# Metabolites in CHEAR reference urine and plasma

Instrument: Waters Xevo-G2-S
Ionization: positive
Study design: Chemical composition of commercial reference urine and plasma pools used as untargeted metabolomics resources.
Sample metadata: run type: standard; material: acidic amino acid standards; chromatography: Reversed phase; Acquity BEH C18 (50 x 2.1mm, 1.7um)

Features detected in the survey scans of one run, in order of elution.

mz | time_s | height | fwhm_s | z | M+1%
157.078 | 128 | 3.4e2 | 8 | - | -
188.108 | 128 | 2.7e2 | 9 | - | -
306.891 | 128 | 2.4e2 | 12 | - | -
557.185 | 129 | 4.1e2 | 19 | - | -
171.108 | 129 | 3.6e2 | 16 | - | -
255.064 | 129 | 3.5e2 | 8 | - | -
135.996 | 129 | 3.4e2 | 9 | - | -
1133.588 | 129 | 3.2e2 | 13 | - | -
556.066 | 129 | 2.9e2 | 5 | - | -
158.002 | 129 | 2.9e2 | 8 | - | -
559.088 | 129 | 2.7e2 | 8 | - | -
182.987 | 130 | 1.5e3 | 24 | - | -
1113.570 | 130 | 1.2e3 | 11 | - | -
271.051 | 130 | 1.0e3 | 10 | - | -
556.138 | 130 | 6.3e2 | 10 | - | -
159.971 | 130 | 4.8e2 | 12 | - | -
175.032 | 130 | 4.7e2 | 8 | - | -
501.135 | 130 | 4.7e2 | 15 | - | -
1111.418 | 130 | 4.6e2 | 20 | - | -
585.042 | 130 | 4.3e2 | 10 | - | -
547.087 | 130 | 4.2e2 | 12 | - | -
1133.463 | 130 | 4.1e2 | 12 | - | -
269.983 | 130 | 3.4e2 | 18 | - | -
194.121 | 131 | 1.1e3 | 19 | - | -
143.997 | 131 | 8.2e2 | 13 | - | -
259.029 | 131 | 7.7e2 | 24 | - | -
340.958 | 131 | 4.8e2 | 7 | - | -
159.959 | 131 | 4.1e2 | 9 | - | -
184.994 | 131 | 3.8e2 | 8 | - | -
186.547 | 131 | 3.0e2 | 16 | - | -
168.102 | 131 | 1.9e2 | 15 | - | -
1111.463 | 132 | 5.8e2 | 10 | - | -
351.996 | 132 | 5.5e2 | 12 | - | -
312.017 | 132 | 4.3e2 | 7 | - | -
172.959 | 132 | 4.2e2 | 11 | - | -
254.970 | 132 | 2.0e2 | 5 | - | -
578.203 | 133 | 5.5e2 | 11 | - | -
525.120 | 133 | 3.5e2 | 15 | - | -
411.025 | 133 | 2.5e2 | 16 | - | -
556.186 | 134 | 1.0e3 | 12 | - | -
556.162 | 134 | 8.4e2 | 20 | - | -
146.060 | 134 | 6.0e2 | 13 | - | -
301.527 | 134 | 5.2e2 | 16 | - | -
598.058 | 134 | 4.0e2 | 13 | - | -
1113.480 | 134 | 3.3e2 | 6 | - | -
141.959 | 135 | 1.3e3 | 19 | - | -
501.122 | 135 | 1.1e3 | 19 | - | -
1133.493 | 135 | 1.0e3 | 6 | - | -
251.063 | 135 | 8.7e2 | 6 | - | -
559.287 | 135 | 7.9e2 | 8 | - | -
236.941 | 135 | 7.6e2 | 10 | - | -
340.949 | 135 | 4.3e2 | 8 | - | -
138.992 | 135 | 4.2e2 | 22 | - | -
390.033 | 135 | 3.7e2 | 12 | - | -
156.076 | 135 | 3.6e2 | 8 | - | -
556.056 | 135 | 3.5e2 | 14 | - | -
135.992 | 135 | 3.3e2 | 16 | - | -
303.892 | 135 | 3.2e2 | 8 | - | -
191.051 | 135 | 2.6e2 | 7 | - | -
102.034 | 137 | 6.2e2 | 31 | - | -
172.953 | 137 | 4.5e2 | 24 | - | -
396.985 | 137 | 3.8e2 | 16 | - | -
166.997 | 137 | 3.0e2 | 14 | - | -
372.071 | 138 | 6.1e2 | 19 | - | -
186.010 | 138 | 2.9e2 | 12 | - | -
251.048 | 138 | 2.9e2 | 7 | - | -
377.053 | 138 | 2.8e2 | 6 | - | -
322.886 | 138 | 2.1e2 | 10 | - | -
186.939 | 138 | 1.7e2 | 7 | - | -
172.114 | 139 | 1.5e3 | 5 | - | -
579.277 | 139 | 8.3e2 | 11 | - | -
178.131 | 139 | 7.0e2 | 7 | - | -
1135.534 | 139 | 5.5e2 | 6 | - | -
1134.567 | 139 | 4.8e2 | 5 | - | -
104.110 | 139 | 3.3e2 | 6 | - | -
397.183 | 139 | 3.1e2 | 6 | - | -
597.083 | 139 | 2.8e2 | 6 | - | -
600.251 | 139 | 2.8e2 | 16 | - | -
186.981 | 139 | 2.8e2 | 7 | - | -
331.884 | 139 | 1.5e2 | 8 | - | -
252.005 | 140 | 6.7e2 | 11 | - | -
237.019 | 140 | 5.7e2 | 5 | - | -
569.085 | 140 | 4.2e2 | 10 | - | -
128.062 | 140 | 3.6e2 | 37 | - | -
261.138 | 140 | 3.3e2 | 7 | - | -
502.122 | 140 | 3.2e2 | 8 | - | -
178.111 | 140 | 3.2e2 | 7 | - | -
286.877 | 140 | 2.3e2 | 7 | - | -
221.023 | 140 | 2.2e2 | 11 | - | -
171.102 | 141 | 5.7e2 | 8 | - | -
177.967 | 141 | 4.2e2 | 10 | - | -
525.097 | 141 | 3.1e2 | 15 | - | -
196.517 | 141 | 3.1e2 | 12 | - | -
280.046 | 141 | 3.0e2 | 8 | - | -
292.019 | 141 | 3.0e2 | 10 | - | -
217.109 | 141 | 2.8e2 | 8 | - | -
81.522 | 141 | 2.4e2 | 11 | - | -
1134.584 | 141 | 2.2e2 | 11 | - | -
386.961 | 141 | 2.1e2 | 5 | - | -
178.127 | 142 | 8.2e2 | 19 | - | -
